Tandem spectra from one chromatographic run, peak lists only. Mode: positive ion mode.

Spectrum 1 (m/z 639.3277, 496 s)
637.2692:8 621.3657:7 619.4422:5 593.4374:5 581.2974:4 580.3011:5 579.2888:6 565.2805:9 564.2634:7 554.2833:6 553.2783:10 552.2714:17 551.2598:5 537.2547:7 534.2588:4 508.2673:9 507.2672:6 480.2447:7 479.2448:9 472.4224:4 414.3643:6 413.3612:13 396.3572:4 395.3503:14 334.2401:9 333.2388:100 333.1273:4 321.3159:9

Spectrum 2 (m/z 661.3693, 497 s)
661.3597:24 659.4028:7 638.5395:6 587.6143:6 573.8253:5 541.2193:7 444.9445:8 435.3421:15 422.2519:8 417.8952:6 403.2626:6 399.2538:6 382.0096:6 355.2308:6 352.2513:10 351.2523:25 349.2059:18 337.1425:6 337.1132:6 334.3053:7 334.2390:20 333.2392:100 302.2141:6 290.9312:6 259.1322:8 230.9874:5 159.1124:6 135.0527:6

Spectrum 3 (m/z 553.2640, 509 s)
553.2560:100 551.4975:15 551.3313:5 551.2862:5 550.4951:17 550.4128:5 550.3688:6 538.0206:6 520.4755:5 518.8421:6 517.3019:5 506.2304:6 505.2478:7 482.8448:8 475.2802:6 467.2504:5 442.0698:5 421.1815:5 419.1759:5 402.7097:5 354.3165:5 350.9043:5 312.2860:5 297.2218:5 271.1684:6 260.1331:5 244.9436:5 133.0848:5

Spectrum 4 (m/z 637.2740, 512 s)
637.2662:100 635.3487:4 628.5807:3 594.3158:4 565.2660:4 563.2411:4 555.4699:6 554.5151:3 544.3357:3 538.2520:6 537.2463:7 536.2360:10 521.2637:3 520.2474:3 501.2256:6 492.2424:4 492.2068:9 491.2070:16 478.2283:4 477.2300:5 473.2364:3 430.9135:4 362.9316:5 324.2463:3 226.9498:8 158.9945:3 158.9619:8 156.1464:4

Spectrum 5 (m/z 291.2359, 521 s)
291.2321:100 289.1283:5 260.2105:5 259.2069:12 250.1228:5 249.1824:7 241.1948:20 235.1700:5 230.1385:5 221.1489:5 217.1925:14 195.1341:5 176.1541:7 175.1469:14 175.1102:12 173.1299:6 171.1202:10 163.1471:27 161.1326:5 149.1337:12 149.1014:5 147.1172:4 137.1285:5 133.0982:7 125.1315:5 121.1002:12 117.0704:5 105.0691:10

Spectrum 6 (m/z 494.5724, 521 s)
494.5656:100 491.2473:7 485.2707:7 473.7953:9 454.3650:6 439.2496:8 384.9917:7 361.1337:6 350.2596:7 327.2292:7 312.9370:7 306.9209:8 288.9171:4 251.0995:6 235.1352:8 226.9509:8 220.9388:7 207.9070:6 205.0528:6 140.9822:6 139.0417:10 125.0942:7

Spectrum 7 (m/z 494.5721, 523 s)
494.5649:100 492.6996:5 491.3367:5 488.2760:6 472.7473:5 426.2245:5 398.2605:5 387.2011:5 384.7612:5 370.1761:5 368.1532:4 359.1925:4 347.6718:5 343.0300:5 340.1750:5 333.1675:5 307.1754:4 302.9483:5 301.2070:4 292.9583:5 288.9220:14 287.0877:5 278.2274:5 277.1925:5 238.9839:4 226.9500:11 219.0553:4 102.0569:4

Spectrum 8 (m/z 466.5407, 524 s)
466.5340:100 464.9857:3 464.3058:32 464.2520:3 463.3017:50 456.3057:5 447.7032:4 445.2053:5 434.2084:3 423.2589:4 421.3488:3 410.2755:6 391.8047:4 367.8630:4 353.8145:3 353.3131:4 353.1410:4 339.2143:3 323.1805:3 283.1356:4 268.9997:4 243.2953:4 242.2836:4 239.2363:3 180.9963:3 165.0849:5 135.0505:3 127.0024:4

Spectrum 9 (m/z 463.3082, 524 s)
463.3047:100 460.2809:12 441.7140:14 440.7440:12 424.2504:16 422.1663:11 397.2721:16 393.3703:11 362.3146:13 337.2670:11 318.1907:19 242.9788:12 242.9199:14 185.1007:15 106.0728:16

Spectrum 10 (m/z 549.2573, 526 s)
547.4806:44 547.3872:66 547.3455:75 541.2849:62 539.2910:60 538.2977:55 533.2026:47 531.2283:45 527.9900:46 521.2589:100 518.9964:52 509.2443:44 507.3731:44 483.2648:46 480.2521:63 459.2631:45 448.8033:50 446.3065:47 426.7016:52 311.0703:60 301.3053:43 288.9202:44 286.3128:46 265.0677:51 262.2527:71 158.9625:51 147.1162:52 130.0508:51

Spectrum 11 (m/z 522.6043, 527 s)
522.5980:100 520.8439:5 520.5867:12 520.3574:6 519.8590:5 519.3777:6 507.8085:5 488.7719:6 483.2959:5 470.2500:5 470.1853:5 466.7691:5 460.2859:6 454.2365:6 416.3922:5 360.0343:6 355.2841:7 336.9496:5 320.8559:9 285.2767:5 279.2014:7 278.6994:7 270.3270:7 269.1013:5 262.1113:5 242.2506:4 229.1194:5 133.0895:5

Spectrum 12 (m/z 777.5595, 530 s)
775.5695:22 775.4454:37 709.4752:24 646.5006:23 614.5530:23 607.4392:22 582.4827:22 569.4857:25 549.4787:24 521.3025:49 513.2668:21 498.3335:24 498.3026:33 497.3095:100 496.3020:22 495.2917:33 441.2923:21 440.8827:21 437.3076:22 365.2526:21 329.2373:26 321.2047:27 313.2675:37 286.2418:25 279.2241:21 255.0253:21 226.9448:22 175.1323:24

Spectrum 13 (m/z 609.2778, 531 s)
609.2704:100 607.4268:7 606.8785:15 606.2531:7 591.2795:7 589.5945:7 576.2169:8 551.2576:29 550.2570:18 549.2364:8 533.2391:9 494.2632:8 492.3771:7 483.2646:7 478.2330:7 477.2276:12 471.1129:8 463.2063:10 451.2393:8 381.1313:10 369.2997:7 357.1242:8 339.2253:7 307.2382:8 287.1586:7 205.1040:7 176.0845:11 167.1036:8

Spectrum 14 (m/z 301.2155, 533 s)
301.2114:100 298.2761:4 283.1759:5 276.2623:10 275.2603:7 271.0340:6 259.2530:11 258.2527:43 257.2432:10 251.2415:6 247.1539:6 241.2446:5 240.2389:11 239.2456:4 233.2194:4 220.2179:5 220.0168:4 186.9705:5 172.1426:5 121.9136:4

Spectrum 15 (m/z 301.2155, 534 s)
301.2113:100 299.1571:3 283.1695:2 276.2631:7 275.2599:2 259.2529:3 258.2522:26 257.2467:9 257.0193:2 256.9205:2 253.1888:2 240.2398:9 239.2389:4 222.2327:2 221.1136:1 187.0823:2 178.1694:2 171.1051:2 151.1706:1 139.1146:2 127.1462:2 127.1170:1 125.1366:2 110.1036:4 109.1005:2 108.9684:2 98.1049:2 95.0848:1

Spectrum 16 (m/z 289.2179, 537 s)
289.2165:100 287.3141:26 287.2629:7 287.1550:5 286.3120:15 273.2368:5 270.2774:7 260.1425:6 257.1209:5 256.1899:6 244.1279:5 242.1324:7 220.9313:11 201.0905:5 184.8834:5 175.1138:4 143.0836:4 139.1589:6 107.0878:5 95.0865:6

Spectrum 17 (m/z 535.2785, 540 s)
533.2556:100 532.3025:19 508.2736:20 507.2766:61 506.2324:21 495.2924:14 476.8852:16 465.2523:27 461.2627:18 448.2137:26 447.2230:26 446.2383:13 436.2499:17 435.2502:54 407.2319:13 372.1628:14 361.8984:13 337.2144:29 336.8581:15 334.9686:13 324.2766:14 309.2156:15 224.0651:14 220.0937:15 214.1085:13 213.1078:13 194.9323:14 138.0391:14

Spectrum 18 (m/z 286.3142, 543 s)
286.3108:57 284.2938:100 283.9837:6 283.7721:6 269.1856:5 268.2981:5 267.2069:6 265.2521:5 264.1091:5 229.1972:7 228.2099:6 220.9297:5 189.0854:7 188.1478:7 175.1428:5 175.1197:8 173.1310:6 173.0943:6 169.1603:6 159.1131:7 155.1035:5 143.0860:5 131.0877:8 130.1210:6 102.0890:6

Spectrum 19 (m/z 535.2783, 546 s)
533.3996:24 520.2388:32 508.2812:24 507.2736:100 507.2357:27 506.3642:26 506.2274:26 463.2873:58 461.2504:31 449.2414:27 447.2087:74 435.2583:87 434.2406:69 433.1933:25 432.2031:25 431.2933:28 423.3323:28 397.2684:28 355.6736:35 355.0771:24 354.1401:25 316.7330:30 235.1349:27 226.9569:32 222.1205:25 217.1153:28 126.9440:26 107.0816:26

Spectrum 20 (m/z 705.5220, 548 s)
703.3812:28 703.3022:35 702.5994:20 701.5563:28 689.6458:40 661.2905:31 628.5158:33 582.1610:28 571.1874:34 566.5922:37 543.2125:28 522.1753:31 486.3759:30 479.2170:38 467.5341:38 453.1394:29 439.3126:25 430.9164:62 425.0952:40 407.2353:28 362.9169:25 288.9285:29 280.2694:42 226.9481:84 200.9918:42 158.9637:100 142.9433:33 120.9857:28

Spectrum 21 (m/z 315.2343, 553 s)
313.2724:100 313.1919:21 306.2586:20 297.7468:18 285.2244:41 285.1888:19 275.2012:19 275.1286:39 269.2673:18 261.1837:21 258.2456:20 257.2646:19 246.8785:29 244.8998:20 237.1138:22 225.1595:23 221.1458:18 211.1541:22 175.1057:27 173.1546:20 161.1298:20 155.1829:18 145.1217:26 141.0979:19 131.0821:18 123.0633:23 120.0898:18 80.8745:25

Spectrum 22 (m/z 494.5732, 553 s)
492.5535:59 488.2739:76 472.7428:50 455.0479:50 453.3301:49 451.4082:60 424.3487:49 423.3427:100 391.2454:71 377.1820:59 357.8994:46 339.0529:60 288.9212:72 270.3155:97 257.9802:46 242.2883:40 220.9416:74

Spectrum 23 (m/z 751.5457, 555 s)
749.4946:71 745.8519:35 734.6805:40 733.0846:44 731.4688:35 663.4777:34 640.7899:36 497.3110:73 496.3015:38 495.2959:38 483.3037:56 457.1094:34 427.1659:51 410.8500:48 389.2324:35 356.9098:35 330.1626:37 313.2678:68 312.2611:34 282.2788:34 273.0790:35 264.2652:100 252.2676:61 226.9469:33 219.2202:61 205.1154:34 192.0086:38 158.9594:36

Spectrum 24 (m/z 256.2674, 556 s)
243.0591:68 238.2365:65 223.2133:63 205.1893:82 205.1237:75 204.1813:78 198.0397:57 149.1361:65 140.9158:66 133.0776:62 126.1089:100

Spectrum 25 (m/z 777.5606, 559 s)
775.9926:33 775.5189:35 729.4203:36 713.5445:41 712.3721:43 711.5400:58 696.1273:43 639.3673:46 638.3395:33 610.5049:35 523.3101:58 510.5343:34 498.8955:36 498.2996:35 495.2901:33 493.2701:51 483.3613:39 424.9193:42 352.2331:44 313.2720:100 308.9048:32 258.2747:37 250.1607:35 237.1938:37 229.1464:34 173.1574:35 161.1224:33 158.9721:56

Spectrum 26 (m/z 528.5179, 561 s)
528.5105:100 526.8240:42 510.5070:28 510.3903:38 500.8311:30 495.3232:39 492.3422:41 485.3410:38 468.8221:31 463.7894:41 448.6812:34 402.3784:32 388.3733:33 376.3480:47 362.8871:36 361.2171:46 341.2999:39 328.8370:38 318.2797:34 307.2803:31 294.2817:47 288.9238:33 278.2873:41 275.2675:35 239.2395:41 207.0356:32

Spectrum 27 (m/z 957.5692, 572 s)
955.6159:23 954.6638:17 919.7312:17 909.6187:17 897.1581:19 894.6642:19 882.1922:17 796.4844:17 795.4999:57 750.6917:18 705.3443:63 656.3395:34 655.3268:100 495.3578:19 405.1357:36 348.0984:18 345.0252:18 341.2442:20 326.2790:21 303.0971:20 286.2249:28 276.9372:21 250.1434:20 235.2081:18 226.9548:19 203.1475:23 203.0465:18 158.9668:17

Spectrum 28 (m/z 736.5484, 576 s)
736.5544:34 720.8823:22 719.5273:35 710.3934:22 677.5685:21 672.5525:23 620.3896:21 538.4871:28 519.3968:33 511.3316:43 507.3910:21 493.2832:21 470.2769:60 469.2747:100 447.3035:39 410.2777:20 407.2357:26 405.2148:20 313.2686:21 301.2880:22 286.2421:28 285.2405:52 264.2648:50 257.1946:22 243.9417:23 203.0627:23 201.0145:25 136.8211:21

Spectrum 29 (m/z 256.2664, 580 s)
256.2632:100 252.8658:6 252.0625:7 237.2137:6 233.0433:6 231.0536:10 219.2108:17 216.8811:6 215.0443:8 213.1514:10 207.1817:6 195.1407:8 178.9885:6 177.1593:7 169.0467:6 140.1187:6 139.1497:6 129.9851:8 129.0948:6 119.0866:9 113.0595:7 97.1021:6 95.0692:6

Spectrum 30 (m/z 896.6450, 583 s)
875.4560:5 808.3882:5 807.3996:6 767.3709:4 734.5694:6 690.4091:4 655.2665:5 635.4527:8 584.2654:6 574.5316:7 573.5247:20 572.5216:100 556.5156:5 555.5159:15 554.5116:38 401.0456:5 318.2979:9 300.2892:12 283.2789:16 282.2785:17 280.2661:5 272.2543:5 271.9915:4 270.9868:5 264.2660:9 252.2667:7 231.0118:5 198.9737:4

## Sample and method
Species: Cyanobacteria
Acquired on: maXis
Preparation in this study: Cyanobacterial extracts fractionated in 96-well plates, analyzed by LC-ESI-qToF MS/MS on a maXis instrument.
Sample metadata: method: LC-ESI-qToF MS/MS, maXis
Dataset: Cyanobacteria
Accession: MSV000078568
